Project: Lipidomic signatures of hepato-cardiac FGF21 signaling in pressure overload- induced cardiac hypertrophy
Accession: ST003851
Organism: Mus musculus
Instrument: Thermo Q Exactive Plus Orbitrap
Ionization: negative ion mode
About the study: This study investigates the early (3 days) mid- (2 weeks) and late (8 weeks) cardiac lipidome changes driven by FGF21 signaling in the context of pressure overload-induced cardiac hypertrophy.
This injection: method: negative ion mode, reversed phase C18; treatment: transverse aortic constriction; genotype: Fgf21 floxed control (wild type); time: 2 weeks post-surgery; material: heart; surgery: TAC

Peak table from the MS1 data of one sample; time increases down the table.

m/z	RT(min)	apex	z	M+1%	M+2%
930.460	6.88	7.6e4	-	-	-
691.042	6.88	6.5e4	-	-	-
627.029	6.88	6.4e4	-	-	-
445.032	6.89	8.6e4	-	-	-
463.022	6.89	7.4e4	-	-	-
859.444	6.89	7.2e4	-	-	-
331.022	6.89	6.9e4	-	-	-
541.050	6.89	6.7e4	-	-	-
772.518	6.89	6.7e4	-	-	-
844.551	6.90	1.8e5	-	-	-
822.530	6.90	1.2e5	1	59	-
187.941	6.90	1.0e5	-	-	-
659.035	6.90	7.4e4	-	-	-
272.997	6.90	6.3e4	-	-	-
363.029	6.91	1.1e5	-	-	-
245.004	6.91	1.1e5	-	-	-
641.045	6.91	8.0e4	-	-	-
399.010	6.93	8.8e4	-	-	-
683.054	6.93	7.4e4	-	-	-
170.990	6.93	6.4e4	-	-	-
537.039	6.93	6.3e4	-	-	-
527.035	6.94	1.0e5	-	-	-
339.200	6.94	9.3e4	-	-	-
409.013	6.94	6.9e4	-	-	-
975.490	6.95	1.8e5	-	-	-
845.554	6.95	1.2e5	-	-	-
317.007	6.95	8.6e4	-	-	-
539.035	6.95	8.2e4	-	-	-
525.019	6.95	7.4e4	-	-	-
284.997	6.95	6.6e4	-	-	-
285.000	6.96	1.2e5	-	-	-
267.010	6.96	1.1e5	-	-	-
873.550	6.96	8.8e4	-	-	-
940.537	6.98	1.6e5	1	42	-
579.028	6.98	1.3e5	-	-	-
515.015	6.98	9.7e4	-	-	-
595.022	6.98	8.1e4	-	-	-
503.016	6.98	7.5e4	-	-	-
637.033	6.98	7.2e4	-	-	-
790.702	6.99	1.8e5	-	-	-
789.696	6.99	1.3e5	-	-	-
880.511	6.99	1.3e5	-	-	-
976.491	6.99	1.2e5	-	-	-
577.032	6.99	8.0e4	-	-	-
719.037	6.99	7.8e4	-	-	-
202.996	7.00	7.1e4	-	-	-
431.016	7.01	1.3e5	-	-	-
763.201	7.01	1.3e5	-	-	-
816.533	7.02	1.7e5	-	-	-
830.497	7.02	1.6e5	-	-	-
780.518	7.03	2.9e5	-	-	-
299.016	7.03	1.2e5	-	-	-
974.492	7.03	1.0e5	-	-	-
860.545	7.04	2.5e5	-	-	-
415.022	7.04	1.2e5	-	-	-
451.039	7.04	9.7e4	-	-	-
761.819	7.05	1.5e5	-	-	-
317.007	7.05	1.3e5	-	-	-
910.440	7.06	2.4e5	-	-	-
187.096	7.06	7.4e4	-	-	-
767.542	7.07	2.4e5	-	-	-
781.522	7.07	1.6e5	-	-	-
311.169	7.07	1.3e5	-	-	-
325.185	7.08	1.5e5	-	-	-
747.566	7.08	1.3e5	-	-	-
202.996	7.08	1.2e5	-	-	-
812.582	7.10	1.0e5	-	-	-
265.011	7.11	7.4e4	-	-	-
349.013	7.12	1.8e5	-	-	-
786.566	7.12	1.0e5	-	-	-
806.534	7.14	2.6e5	1	51	-
792.555	7.14	2.2e5	-	-	-
793.544	7.14	1.8e5	-	-	-
381.020	7.14	1.2e5	-	-	-
495.029	7.14	1.2e5	-	-	-
1001.506	7.14	1.1e5	-	-	-
387.027	7.14	6.8e4	-	-	-
231.931	7.15	2.9e5	-	-	-
860.545	7.15	7.9e4	-	-	-
431.016	7.17	1.2e5	-	-	-
918.459	7.17	1.1e5	-	-	-
491.017	7.17	7.6e4	-	-	-
938.456	7.19	2.4e5	1	37	-
341.004	7.19	1.2e5	-	-	-
823.541	7.19	1.2e5	-	-	-
820.424	7.19	8.5e4	-	-	-
473.283	7.20	1.1e5	-	-	-
744.564	7.22	3.0e5	-	-	-
793.557	7.22	1.6e5	-	-	-
469.030	7.22	7.1e4	-	-	-
750.509	7.23	8.7e4	-	-	-
555.030	7.23	8.5e4	-	-	-
886.455	7.24	3.6e5	1	53	-
743.527	7.24	1.1e5	-	-	-
315.007	7.24	9.5e4	-	-	-
577.032	7.24	8.1e4	-	-	-
154.040	7.24	7.7e4	-	-	-
856.512	7.25	2.0e5	1	54	-
745.568	7.25	1.9e5	-	-	-
838.577	7.25	1.3e5	-	-	-
337.030	7.25	8.1e4	-	-	-
789.253	7.26	1.2e5	-	-	-
212.997	7.26	9.8e4	-	-	-
455.015	7.26	7.7e4	-	-	-
742.523	7.28	2.3e5	-	-	-
787.799	7.28	1.2e5	-	-	-
744.547	7.28	1.1e5	-	-	-
936.455	7.29	1.8e5	-	-	-
505.033	7.29	8.4e4	-	-	-
775.547	7.30	1.3e5	-	-	-
405.018	7.30	1.3e5	-	-	-
605.026	7.30	6.7e4	-	-	-
863.437	7.32	9.1e4	-	-	-
585.057	7.32	8.8e4	-	-	-
202.996	7.32	7.8e4	-	-	-
870.547	7.33	1.5e5	-	-	-
832.551	7.33	1.5e5	-	-	-
230.987	7.33	8.7e4	-	-	-
477.038	7.33	7.9e4	-	-	-
751.531	7.34	2.4e5	-	-	-
212.997	7.34	9.0e4	-	-	-
619.021	7.34	7.7e4	-	-	-
463.022	7.35	9.5e4	-	-	-
509.044	7.35	9.3e4	-	-	-
423.008	7.35	8.2e4	-	-	-
916.539	7.36	2.4e5	1	70	-
744.546	7.36	1.6e5	-	-	-
469.030	7.36	1.2e5	-	-	-
401.006	7.36	1.2e5	-	-	-
365.025	7.36	9.7e4	-	-	-
201.940	7.36	9.6e4	-	-	-
577.031	7.36	9.6e4	-	-	-
211.001	7.36	6.9e4	-	-	-
950.491	7.37	2.0e5	-	-	-
868.535	7.37	1.5e5	-	-	-
862.433	7.37	1.0e5	-	-	-
180.991	7.37	9.6e4	-	-	-
845.448	7.37	9.0e4	-	-	-
756.519	7.37	8.8e4	-	-	-
363.029	7.37	8.6e4	-	-	-
303.007	7.37	8.2e4	-	-	-
235.003	7.37	8.1e4	-	-	-
271.001	7.37	8.0e4	-	-	-
555.029	7.37	7.3e4	-	-	-
156.980	7.38	2.8e5	-	-	-
569.024	7.38	1.1e5	-	-	-
559.021	7.38	8.6e4	-	-	-
565.012	7.38	8.5e4	-	-	-
202.939	7.38	8.5e4	-	-	-
164.996	7.38	7.0e4	-	-	-
952.492	7.39	2.2e5	-	-	-
766.540	7.39	1.2e5	-	-	-
559.041	7.39	8.4e4	-	-	-
533.042	7.39	7.9e4	-	-	-
513.019	7.39	7.2e4	-	-	-
435.028	7.40	8.3e4	-	-	-
205.008	7.40	7.9e4	-	-	-
893.538	7.40	6.6e4	-	-	-
541.013	7.40	6.6e4	-	-	-
812.536	7.42	3.3e5	1	22	-
351.009	7.42	1.4e5	-	-	-
479.034	7.42	1.1e5	-	-	-
187.096	7.42	8.7e4	-	-	-
830.441	7.42	8.2e4	-	-	-
301.012	7.42	8.1e4	-	-	-
176.997	7.42	7.9e4	-	-	-
551.033	7.42	7.8e4	-	-	-
531.027	7.42	7.6e4	-	-	-
431.016	7.42	7.6e4	-	-	-
281.006	7.42	7.4e4	-	-	-
323.014	7.43	1.4e5	-	-	-
369.036	7.43	7.4e4	-	-	-
493.050	7.43	6.9e4	-	-	-
688.493	7.44	2.3e5	1	48	-
273.017	7.44	1.2e5	-	-	-
245.004	7.44	8.8e4	-	-	-
353.025	7.44	8.4e4	-	-	-
583.040	7.44	8.1e4	-	-	-
418.997	7.44	6.7e4	-	-	-
696.498	7.46	2.1e5	1	41	-
212.997	7.46	1.0e5	-	-	-
415.022	7.46	1.0e5	-	-	-
483.045	7.46	8.9e4	-	-	-
515.015	7.46	7.9e4	-	-	-
549.038	7.46	7.7e4	-	-	-
298.996	7.46	7.3e4	-	-	-
224.995	7.46	6.7e4	-	-	-
231.087	7.46	6.6e4	-	-	-
595.040	7.46	6.5e4	-	-	-
511.040	7.47	1.1e5	-	-	-
230.988	7.47	9.8e4	-	-	-
435.008	7.47	8.3e4	-	-	-
171.006	7.47	8.2e4	-	-	-
625.050	7.47	7.1e4	-	-	-
403.022	7.47	6.5e4	-	-	-
768.554	7.49	2.8e5	-	-	-
708.498	7.49	2.1e5	1	49	-
257.005	7.49	9.6e4	-	-	-
197.002	7.49	9.2e4	-	-	-
587.015	7.49	7.5e4	-	-	-
453.019	7.49	7.4e4	-	-	-
611.034	7.49	7.3e4	-	-	-
978.507	7.50	1.5e5	-	-	-
863.591	7.50	1.3e5	-	-	-
295.001	7.50	7.9e4	-	-	-
194.923	7.50	7.2e4	-	-	-
457.032	7.50	7.0e4	-	-	-
491.034	7.50	6.8e4	-	-	-
357.000	7.51	9.1e4	-	-	-
822.439	7.51	7.1e4	-	-	-
575.053	7.51	7.0e4	-	-	-
195.006	7.51	6.5e4	-	-	-
170.986	7.52	1.7e5	-	-	-
976.507	7.52	1.3e5	-	-	-
693.038	7.52	8.5e4	-	-	-
894.550	7.52	8.4e4	-	-	-
401.043	7.52	7.4e4	-	-	-
433.048	7.52	7.3e4	-	-	-
358.996	7.52	7.0e4	-	-	-
733.032	7.52	6.8e4	-	-	-
533.006	7.52	6.4e4	-	-	-
355.020	7.54	1.4e5	-	-	-
633.037	7.54	1.1e5	-	-	-
367.004	7.54	9.3e4	-	-	-
222.999	7.54	9.1e4	-	-	-
461.044	7.54	8.5e4	-	-	-
896.564	7.54	8.1e4	-	-	-
818.551	7.54	7.5e4	-	-	-
651.028	7.54	6.6e4	-	-	-
563.034	7.54	6.5e4	-	-	-
255.006	7.54	6.4e4	-	-	-
433.012	7.55	1.0e5	-	-	-
308.998	7.55	9.6e4	-	-	-
647.053	7.55	7.3e4	-	-	-
409.031	7.55	6.6e4	-	-	-
204.989	7.55	6.5e4	-	-	-
977.506	7.56	2.6e5	-	-	-
233.004	7.56	1.5e5	-	-	-
822.567	7.56	1.3e5	1	50	-
180.988	7.56	8.8e4	-	-	-
215.013	7.56	7.1e4	-	-	-
198.941	7.56	6.4e4	-	-	-
882.527	7.56	6.4e4	-	-	-
768.558	7.57	1.8e5	1	73	-
942.554	7.57	1.8e5	1	65	-
188.997	7.57	1.2e5	-	-	-
186.998	7.57	9.5e4	-	-	-
305.023	7.57	8.7e4	-	-	-
735.518	7.57	7.7e4	-	-	-
435.028	7.57	7.1e4	-	-	-
643.041	7.57	6.8e4	-	-	-
517.031	7.57	6.7e4	-	-	-
547.058	7.57	6.6e4	-	-	-
651.048	7.57	6.5e4	-	-	-
301.012	7.59	9.2e4	-	-	-
597.056	7.59	6.7e4	-	-	-
979.509	7.59	6.3e4	-	-	-
949.473	7.60	1.3e5	1	39	-
230.987	7.60	8.9e4	-	-	-
567.028	7.60	7.3e4	-	-	-
886.439	7.61	1.2e5	-	-	-
369.000	7.61	9.2e4	-	-	-
1478.024	7.61	9.0e4	-	-	-
451.039	7.61	8.5e4	-	-	-
501.036	7.61	7.9e4	-	-	-
223.019	7.61	7.7e4	-	-	-
675.047	7.61	6.6e4	-	-	-
563.016	7.61	6.5e4	-	-	-
337.030	7.62	1.0e5	-	-	-
307.002	7.62	8.3e4	-	-	-
234.983	7.62	6.8e4	-	-	-
154.991	7.62	6.3e4	-	-	-
948.471	7.63	2.4e5	-	-	-
265.011	7.63	9.1e4	-	-	-
429.037	7.63	8.4e4	-	-	-
267.006	7.63	8.3e4	-	-	-
300.992	7.63	7.9e4	-	-	-
385.031	7.63	6.7e4	-	-	-
445.012	7.63	6.4e4	-	-	-
313.012	7.63	6.3e4	-	-	-
890.592	7.64	3.0e5	1	60	23
202.993	7.64	9.6e4	-	-	-
164.894	7.64	8.3e4	-	-	-
479.034	7.64	8.3e4	-	-	-
593.026	7.64	6.5e4	-	-	-
421.012	7.64	6.3e4	-	-	-
734.514	7.65	1.4e5	-	-	-
212.997	7.65	1.2e5	-	-	-
333.018	7.65	9.0e4	-	-	-
509.024	7.65	8.3e4	-	-	-
417.017	7.65	7.4e4	-	-	-
427.021	7.65	6.6e4	-	-	-
173.925	7.66	7.7e4	-	-	-
217.009	7.66	6.4e4	-	-	-
342.856	7.68	1.0e5	-	-	-
465.018	7.68	9.9e4	-	-	-
904.608	7.68	8.0e4	1	59	-
216.992	7.68	7.8e4	-	-	-
467.034	7.68	6.7e4	-	-	-
249.015	7.68	6.6e4	-	-	-
985.512	7.69	1.4e5	-	-	-
984.513	7.69	9.5e4	-	-	-
419.033	7.69	8.9e4	-	-	-
276.992	7.69	8.2e4	-	-	-
341.858	7.69	7.9e4	-	-	-
245.004	7.69	7.8e4	-	-	-
230.988	7.69	7.2e4	-	-	-
200.997	7.70	1.1e5	-	-	-
874.561	7.70	1.0e5	1	65	-
209.003	7.70	9.6e4	-	-	-
187.977	7.70	9.5e4	-	-	-
268.986	7.70	7.4e4	-	-	-
255.026	7.70	6.6e4	-	-	-
573.037	7.70	6.5e4	-	-	-
757.051	7.70	6.3e4	-	-	-
241.010	7.71	1.5e5	-	-	-
387.027	7.71	1.2e5	-	-	-
283.001	7.71	1.0e5	-	-	-
383.015	7.71	9.1e4	-	-	-
214.993	7.71	8.9e4	-	-	-
950.560	7.71	7.6e4	-	-	-
557.026	7.71	7.3e4	-	-	-
799.541	7.71	7.1e4	-	-	-
200.118	7.73	9.4e4	-	-	-
190.993	7.73	7.5e4	-	-	-
379.021	7.73	6.7e4	-	-	-
625.050	7.73	6.3e4	-	-	-
743.544	7.74	1.0e5	-	-	-
413.006	7.74	7.8e4	-	-	-
461.043	7.74	7.1e4	-	-	-
563.034	7.74	6.5e4	-	-	-
575.016	7.74	6.3e4	-	-	-
152.996	7.76	1.2e5	-	-	-
229.009	7.76	9.5e4	-	-	-
986.513	7.76	8.0e4	-	-	-
399.010	7.76	7.0e4	-	-	-
187.106	7.76	6.7e4	-	-	-
226.994	7.77	1.1e5	-	-	-
793.558	7.77	1.0e5	-	-	-
192.988	7.77	9.6e4	-	-	-
262.995	7.77	8.8e4	-	-	-
332.998	7.77	6.7e4	-	-	-
505.012	7.77	6.5e4	-	-	-
832.513	7.78	9.9e4	-	-	-
162.998	7.78	8.5e4	-	-	-
595.023	7.78	7.8e4	-	-	-
385.012	7.78	6.4e4	-	-	-
912.456	7.79	1.9e5	-	-	-
742.541	7.79	1.8e5	-	-	-
212.910	7.79	1.5e5	-	-	-
250.995	7.79	1.3e5	-	-	-
373.011	7.79	1.1e5	-	-	-
517.032	7.79	7.2e4	-	-	-
164.996	7.79	6.6e4	-	-	-
395.015	7.79	6.5e4	-	-	-
840.577	7.80	2.8e5	1	57	-
876.449	7.80	8.6e4	-	-	-
601.031	7.80	6.4e4	-	-	-
862.455	7.82	9.7e4	-	-	-
317.007	7.82	7.0e4	-	-	-
367.020	7.82	6.8e4	-	-	-
525.019	7.82	6.4e4	-	-	-
529.031	7.83	1.0e5	-	-	-
565.049	7.83	8.9e4	-	-	-
220.984	7.83	8.1e4	-	-	-
495.029	7.83	8.0e4	-	-	-
194.988	7.83	7.8e4	-	-	-
264.991	7.83	7.7e4	-	-	-
185.002	7.83	7.0e4	-	-	-
335.014	7.83	6.5e4	-	-	-
212.997	7.84	8.3e4	-	-	-
527.035	7.84	7.7e4	-	-	-
513.019	7.84	6.8e4	-	-	-
315.008	7.84	6.8e4	-	-	-
537.018	7.84	6.4e4	-	-	-
794.534	7.86	1.5e5	1	48	-
401.006	7.86	9.5e4	-	-	-
371.015	7.86	9.2e4	-	-	-
1480.038	7.86	9.1e4	1	103	-
863.437	7.87	2.3e5	-	-	-
736.552	7.87	1.1e5	-	-	-
579.028	7.87	1.1e5	-	-	-
445.032	7.87	9.5e4	-	-	-
483.009	7.87	8.2e4	-	-	-
235.003	7.87	7.8e4	-	-	-
336.993	7.87	7.0e4	-	-	-
615.046	7.88	8.0e4	-	-	-
331.003	7.88	7.2e4	-	-	-
587.035	7.88	6.4e4	-	-	-
782.534	7.89	1.2e5	1	54	-
669.039	7.89	6.3e4	-	-	-
206.988	7.90	9.1e4	-	-	-
889.453	7.90	9.0e4	-	-	-
619.022	7.90	8.2e4	-	-	-
339.200	7.90	7.8e4	-	-	-
299.016	7.90	6.6e4	-	-	-
900.569	7.90	6.6e4	-	-	-
555.029	7.90	6.4e4	-	-	-
258.901	7.91	2.0e5	1	28	-
890.465	7.91	2.0e5	1	70	-
